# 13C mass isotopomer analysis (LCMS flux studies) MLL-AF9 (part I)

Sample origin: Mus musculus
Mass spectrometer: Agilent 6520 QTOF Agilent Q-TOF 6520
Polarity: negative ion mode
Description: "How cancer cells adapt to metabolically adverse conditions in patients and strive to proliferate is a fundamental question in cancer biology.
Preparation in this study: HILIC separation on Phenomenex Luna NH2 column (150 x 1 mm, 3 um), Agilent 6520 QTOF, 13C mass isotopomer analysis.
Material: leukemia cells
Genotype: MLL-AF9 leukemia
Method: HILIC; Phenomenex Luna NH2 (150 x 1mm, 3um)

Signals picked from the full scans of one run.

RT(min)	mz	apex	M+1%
1.92	283.263	2.3e5	19
1.92	239.058	1.5e4	-
1.94	700.528	4.8e4	46
1.94	415.304	1.6e4	-
1.94	726.543	1.1e4	46
1.94	818.488	6.5e3	61
1.96	750.544	6.6e4	48
1.96	728.558	1.9e4	50
1.96	165.040	1.5e4	-
1.96	805.986	1.1e4	-
1.97	59.014	6.4e5	2
1.97	564.343	1.8e4	36
1.99	417.320	4.9e6	25
1.99	715.607	1.3e4	51
1.99	491.356	7.5e3	29
1.99	704.608	6.3e3	-
2.01	426.356	1.7e4	-
2.01	845.639	1.1e4	-
2.01	793.168	7.9e3	73
2.02	445.352	6.1e4	29
2.02	680.572	3.5e4	54
2.02	611.361	1.7e4	50
2.02	599.525	1.0e4	-
2.02	806.586	1.0e4	56
2.02	666.608	9.5e3	-
2.02	551.342	9.0e3	50
2.02	654.544	6.9e3	-
2.02	675.523	6.7e3	-
2.04	403.306	4.6e4	41
2.04	844.641	1.2e4	-
2.04	849.661	1.1e4	49
2.04	834.622	7.3e3	-
2.04	703.564	6.3e3	-
2.06	846.654	2.6e4	61
2.06	805.987	2.5e4	19
2.06	402.313	2.0e4	-
2.06	708.647	1.3e4	55
2.06	705.992	8.1e3	-
2.06	625.504	8.0e3	-
2.07	365.245	1.3e5	21
2.07	601.462	2.5e4	-
2.07	702.592	8.0e3	-
2.07	862.653	7.3e3	52
2.07	687.402	7.3e3	40
2.09	393.276	4.4e6	23
2.09	818.626	2.0e4	58
2.09	633.509	1.2e4	-
2.09	635.511	6.2e3	-
2.11	706.632	1.1e4	50
2.12	602.525	4.0e4	-
2.12	631.502	3.3e4	38
2.12	805.988	2.3e4	16
2.14	629.486	5.1e4	-
2.14	630.499	1.9e4	-
2.14	604.525	1.9e4	-
2.16	627.476	5.5e4	40
2.17	421.308	1.1e5	26
2.17	657.531	3.2e4	-
2.17	491.344	1.4e4	38
2.17	867.188	6.9e3	72
2.19	686.605	6.3e4	-
2.19	527.317	2.2e4	42
2.19	1017.224	2.0e4	72
2.19	1015.225	1.6e4	-
2.19	663.536	1.3e4	-
2.21	655.505	4.2e4	-
2.21	587.320	2.0e4	45
2.21	1016.226	1.7e4	-
2.21	654.504	1.1e4	-
2.21	435.323	8.3e3	28
2.21	733.573	8.1e3	50
2.22	737.339	7.3e3	61
2.24	689.558	7.7e3	-
2.26	684.602	1.9e5	43
2.26	642.593	3.3e4	47
2.26	687.604	2.9e4	34
2.26	641.571	7.2e3	-
2.27	682.590	1.7e5	51
2.27	449.338	1.1e5	26
2.27	659.542	1.0e5	43
2.27	668.610	8.3e4	45
2.27	677.547	5.9e4	57
2.27	658.580	4.8e4	-
2.27	233.153	2.6e4	16
2.27	691.556	6.5e3	-
2.29	441.131	2.5e5	30
2.29	656.569	5.1e4	-
2.29	955.972	4.2e4	20
2.29	635.207	2.2e4	49
2.29	321.074	2.0e4	21
2.29	473.383	1.8e4	29
2.29	805.985	1.7e4	-
2.29	996.011	1.6e4	24
2.29	599.230	1.4e4	49
2.29	701.585	1.2e4	-
2.29	119.035	1.1e4	-
2.29	515.150	1.0e4	37
2.29	635.483	1.0e4	-
2.31	405.154	7.1e4	34
2.31	467.312	2.2e4	29
2.31	285.097	1.8e4	24
2.31	501.097	1.4e4	37
2.31	425.303	1.4e4	27
2.31	465.296	9.8e3	-
2.31	479.172	7.4e3	33
2.31	453.328	7.3e3	26
2.31	359.117	6.2e3	-
2.32	519.109	3.5e4	36
2.32	528.287	3.3e4	29
2.32	271.099	1.7e4	-
2.32	692.651	1.6e4	45
2.32	325.033	1.0e4	-
2.32	525.141	9.2e3	43
2.32	271.152	8.1e3	-
2.32	345.065	6.5e3	-
2.34	530.301	3.8e5	26
2.34	554.345	2.7e5	28
2.34	556.321	9.6e4	31
2.34	480.309	9.2e4	26
2.34	580.360	5.7e4	33
2.34	552.331	2.0e4	29
2.34	506.324	1.9e4	32
2.34	255.232	1.8e4	23
2.34	502.270	1.7e4	28
2.34	1025.637	1.4e4	53
2.34	504.287	7.7e3	-
2.34	514.308	7.2e3	-
2.34	1051.652	7.1e3	59
2.34	564.353	6.9e3	39
2.34	478.295	6.9e3	37
2.36	582.376	1.1e5	32
2.36	540.365	8.0e4	28
2.36	508.340	3.5e4	30
2.36	542.339	3.4e4	34
2.36	566.380	2.4e4	31
2.36	526.316	1.3e4	-
2.36	1053.664	1.3e4	60
2.36	492.344	9.3e3	36
2.37	558.331	1.8e5	28
2.37	516.321	1.2e5	27
2.37	466.328	3.6e4	-
2.37	388.154	3.1e4	27
2.37	1011.653	8.7e3	50
2.37	1039.681	7.0e3	53
2.41	544.348	3.1e4	-
2.41	332.058	1.8e4	16
2.41	546.349	9.9e3	26
2.42	277.059	9.3e3	19
2.42	844.631	7.4e3	-
2.42	656.406	6.9e3	40
2.42	494.358	6.4e3	29
2.44	782.511	9.2e3	51
2.44	808.537	6.5e3	49
2.46	742.537	1.8e4	48
2.46	818.622	1.1e4	52
2.46	390.168	9.2e3	27
2.46	590.362	6.6e3	37
2.47	700.528	2.6e4	-
2.47	111.019	7.2e3	-
2.51	846.650	1.2e4	55
2.51	842.626	9.2e3	56
2.52	750.543	3.4e4	-
2.52	701.529	1.2e4	-
2.52	473.281	8.0e3	32
2.54	248.972	3.8e4	4
2.56	421.225	9.4e4	23
2.56	445.351	7.9e3	31
2.57	421.302	2.9e4	25
2.59	528.271	9.6e3	33
2.59	770.479	7.3e3	45
2.59	321.208	6.7e3	-
2.61	307.192	7.2e3	18
2.61	337.204	6.2e3	-
2.64	865.503	1.0e5	53
2.64	293.178	2.4e4	18
2.66	309.173	7.7e3	18
2.66	353.205	6.3e3	-
2.67	465.303	3.4e4	31
2.67	279.162	7.9e3	-
2.67	309.175	7.7e3	18
2.69	810.538	8.0e3	52
2.71	841.503	1.7e4	54
2.71	868.521	1.0e4	-
2.72	339.199	9.0e4	22
2.72	265.147	4.5e4	17
2.72	429.079	1.7e4	30
2.76	791.486	4.1e4	52
2.76	843.517	1.3e4	51
2.77	325.183	1.5e5	21
2.77	817.502	6.4e4	49
2.77	524.277	1.0e4	29
2.81	500.277	5.4e4	30
2.81	183.011	1.1e4	15
2.82	311.168	1.6e5	19
2.82	460.282	1.2e4	30
2.82	280.042	1.2e4	-
2.84	555.237	1.2e4	37
2.84	767.488	7.7e3	-
2.86	462.298	7.3e4	27
2.86	476.277	3.4e4	28
2.87	436.283	2.8e5	23
2.87	478.293	7.4e4	26
2.87	279.038	6.7e4	-
2.87	243.061	2.6e4	17
2.87	494.243	6.8e3	27
2.89	297.152	5.6e4	20
2.89	281.036	2.6e4	23
2.89	869.532	6.6e3	55
2.91	743.490	2.6e4	44
2.91	717.471	1.9e4	44
2.91	917.600	9.4e3	53
2.92	450.274	1.3e4	-
2.94	480.309	3.8e5	24
2.94	452.278	1.4e5	23
2.94	464.313	1.1e5	27
2.94	538.267	9.7e3	32
2.96	769.503	3.3e4	53
2.96	961.627	6.6e3	52
2.97	793.503	4.7e4	52
2.99	819.519	1.5e5	51
2.99	438.297	4.5e4	25
3.04	821.529	2.6e4	-
3.04	466.327	2.0e4	27
3.04	736.472	8.1e3	54
3.09	327.234	1.4e4	-
3.09	329.255	7.1e3	27
3.12	795.518	2.3e4	54
3.16	399.308	7.3e3	34
3.17	303.232	3.9e4	22
3.17	299.258	8.0e3	21
3.19	719.486	2.5e4	43
3.19	307.263	1.5e4	23
3.19	207.138	8.3e3	14
3.19	309.278	8.2e3	29
3.19	305.245	7.2e3	20
3.21	363.325	1.5e4	28
3.21	319.239	6.2e3	29
3.22	281.248	1.4e5	19
3.22	745.502	8.8e4	43
3.22	373.295	3.5e4	27
3.22	379.251	7.6e3	29
3.24	283.264	8.4e5	20
3.26	279.231	4.4e4	20
3.26	311.294	1.2e4	25
3.29	771.517	7.7e4	46
3.29	797.534	1.7e4	55
3.29	269.247	1.3e4	23
3.31	255.232	6.1e5	16
3.31	351.220	6.2e3	23
3.32	473.383	8.1e3	-
3.36	253.216	3.0e4	21
3.37	449.339	2.3e4	-
3.37	241.216	1.6e4	18
3.37	278.054	7.1e3	-
3.39	365.341	1.9e4	27
3.42	451.337	8.8e3	33
3.44	555.272	8.8e3	33
3.46	227.200	4.2e4	16
3.46	450.341	6.9e3	-
3.46	256.058	6.7e3	-
3.47	511.302	1.7e4	31
3.49	509.287	2.3e4	26
3.49	339.325	6.6e3	25
3.51	735.522	6.3e3	-
3.54	822.563	1.3e4	-
3.56	507.271	7.9e3	33
3.59	213.185	7.1e3	17
3.61	217.038	4.5e4	-
3.61	483.272	2.1e4	27
3.61	299.258	1.8e4	-
3.61	823.565	8.4e3	76
3.62	736.513	7.9e3	61
3.66	219.036	1.5e4	-
3.66	215.032	1.1e4	10
3.69	712.469	1.8e4	39
3.71	199.169	1.3e4	14
3.71	726.542	9.4e3	48
3.74	719.486	2.0e4	-
3.76	693.470	6.9e3	45
3.77	309.170	2.0e4	21
3.79	720.490	8.8e3	-
3.82	747.517	4.0e4	43
3.82	721.499	1.0e4	45
3.84	738.485	3.6e4	42
3.84	762.527	1.1e4	48
3.87	293.175	1.9e4	21
3.89	130.086	1.4e5	8
3.89	773.533	7.7e4	47
3.89	740.485	1.6e4	38
3.97	788.538	1.2e4	53
3.99	764.501	3.6e4	48
4.02	171.138	7.2e3	17
4.12	209.094	7.2e3	13
4.17	790.517	9.4e3	-
4.17	367.356	8.8e3	-
4.26	157.122	2.8e4	11
4.34	285.098	1.1e4	-
4.34	271.102	6.9e3	25
4.41	465.163	2.9e4	-
4.41	599.231	1.6e4	-
4.41	525.143	1.1e4	-
4.42	405.155	5.5e4	34
4.47	192.048	1.0e5	12
4.49	333.090	8.3e4	19
4.50	289.100	2.1e4	20
4.50	407.155	7.3e3	-
4.54	129.055	1.4e4	-
4.54	466.162	1.0e4	-
4.55	600.233	8.1e3	-
4.57	143.107	7.9e3	-
4.67	164.071	4.2e4	11
4.75	116.071	1.2e4	-
4.75	491.340	7.9e3	-
4.90	619.288	7.8e3	38
4.94	203.082	1.3e4	14
4.95	857.519	5.2e4	50
4.97	883.534	4.3e4	52
5.05	148.043	7.2e3	11
5.07	747.518	9.4e4	45
5.12	807.503	3.4e4	50
5.12	571.288	9.9e3	34
5.14	721.501	8.6e3	51
5.14	182.012	7.5e3	-
5.15	597.303	1.2e4	33
5.19	833.519	6.2e4	49
5.19	599.319	4.9e4	31
5.19	859.532	2.9e4	-
5.20	749.526	1.5e4	-
5.25	228.080	8.7e3	17
5.29	773.534	2.6e4	50
5.29	860.538	1.3e4	-
5.29	125.017	1.3e4	9
5.29	179.055	6.4e3	-
5.35	869.554	1.3e4	-
5.37	761.579	2.5e4	47
5.39	737.537	9.3e4	43
5.39	215.032	1.2e4	-
5.40	843.540	9.7e3	51
5.40	477.370	9.5e3	31
5.45	135.030	6.4e4	7
5.45	739.541	4.2e4	-
5.45	687.548	9.6e3	45
5.49	775.548	1.4e4	-
5.49	870.558	6.8e3	-
5.49	763.588	6.7e3	-
5.59	734.534	8.4e4	45
5.59	114.055	3.0e4	-
5.59	776.550	7.6e3	-
5.75	740.524	2.3e4	-
5.82	715.434	1.8e4	-
5.82	741.531	1.2e4	-
5.82	717.436	8.3e3	-
5.84	742.518	1.0e4	-
5.87	716.439	8.5e3	-
5.89	764.553	7.5e3	-
5.94	909.550	7.8e3	60
5.99	656.574	9.4e3	-
5.99	208.064	6.3e3	-
6.17	790.559	2.7e4	-
6.20	766.516	7.9e4	46
6.22	716.518	7.3e3	-
6.39	242.175	1.1e4	-
6.42	791.563	1.3e4	-
6.54	192.065	8.6e3	-
6.55	303.049	9.4e3	19
6.55	135.031	7.5e3	-
6.57	130.050	4.0e4	-
6.60	267.072	6.9e4	16
6.77	742.538	8.0e3	-
6.80	405.154	1.6e4	-
6.85	792.532	7.0e4	-
6.90	816.568	3.4e4	49
6.90	794.532	3.1e4	-
6.92	793.535	3.3e4	-
6.97	795.533	1.3e4	-
6.97	175.042	6.8e3	-
7.00	465.168	8.4e3	44
7.02	190.053	1.1e4	12
7.02	842.584	8.1e3	-
7.04	818.553	1.9e4	51
7.14	166.017	1.3e4	-
7.19	292.071	1.5e4	-
7.24	180.065	2.4e4	13
7.24	242.079	1.7e4	11
7.29	316.115	7.4e3	-
7.39	381.108	2.5e4	14
7.39	881.569	1.9e4	55
7.40	907.584	7.0e3	-
7.42	658.582	7.8e3	-
7.47	249.020	3.3e4	7
7.47	521.032	7.0e3	20
7.49	499.050	2.7e4	15
7.49	271.003	2.2e4	10
7.49	749.079	7.8e3	25
7.50	124.007	8.0e5	3
7.50	624.064	7.2e3	19
7.87	837.540	1.3e4	-
7.92	885.550	1.6e5	52
7.95	861.550	9.7e4	48
7.99	835.534	8.3e4	49
